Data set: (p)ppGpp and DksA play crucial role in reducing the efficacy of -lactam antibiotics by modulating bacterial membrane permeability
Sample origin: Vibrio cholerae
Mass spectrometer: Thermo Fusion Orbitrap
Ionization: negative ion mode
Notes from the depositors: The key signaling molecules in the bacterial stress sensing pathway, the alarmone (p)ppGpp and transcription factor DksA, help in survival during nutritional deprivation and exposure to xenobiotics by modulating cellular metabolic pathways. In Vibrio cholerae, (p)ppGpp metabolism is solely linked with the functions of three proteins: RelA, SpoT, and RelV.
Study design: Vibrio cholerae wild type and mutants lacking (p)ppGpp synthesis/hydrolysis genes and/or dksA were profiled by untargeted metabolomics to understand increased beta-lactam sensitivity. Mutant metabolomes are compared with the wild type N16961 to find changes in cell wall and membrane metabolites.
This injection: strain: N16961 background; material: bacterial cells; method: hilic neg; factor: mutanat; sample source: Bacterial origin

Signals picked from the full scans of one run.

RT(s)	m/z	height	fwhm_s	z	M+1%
118	507.2989	6.6e3	16	-	-
120	844.9829	1.8e4	69	-	-
120	161.9051	1.5e4	73	-	-
120	842.9858	1.4e4	34	-	-
120	841.7409	1.3e4	43	-	-
120	728.0058	1.3e4	14	-	-
120	889.5121	1.2e4	12	-	-
120	702.9754	1.1e4	41	-	-
120	918.0104	1.0e4	20	-	-
122	480.3098	1.8e4	11	-	-
122	176.8433	1.1e4	28	-	-
122	844.7367	1.0e4	18	-	-
123	677.6654	3.6e4	53	-	-
123	765.3385	3.2e4	52	-	-
123	844.3173	2.1e4	66	-	-
123	842.7392	1.7e4	62	-	-
123	933.2591	1.3e4	50	-	-
123	948.2469	9.1e3	12	2	109
123	116.0038	8.5e3	43	-	-
123	865.0075	7.7e3	9	-	-
123	947.2517	7.4e3	20	-	-
125	747.6704	1.4e4	52	-	-
125	962.3470	9.0e3	18	-	-
125	916.5125	9.0e3	20	-	-
125	982.3449	7.5e3	9	-	-
127	482.6544	1.9e4	57	-	-
127	163.9021	1.4e4	71	-	-
129	661.3291	2.8e4	57	-	-
129	873.3423	2.6e4	55	-	-
129	837.7568	2.1e4	43	-	-
129	820.3387	2.1e4	53	-	-
129	877.2598	2.0e4	55	1	83
129	846.3145	1.5e4	39	-	-
129	947.3410	1.2e4	16	-	-
129	385.4818	9.8e3	25	-	-
130	678.3312	3.5e4	52	-	-
130	658.0006	2.9e4	59	-	-
130	801.3398	2.6e4	60	-	-
130	843.6515	1.6e4	44	-	-
130	981.0130	1.3e4	53	-	-
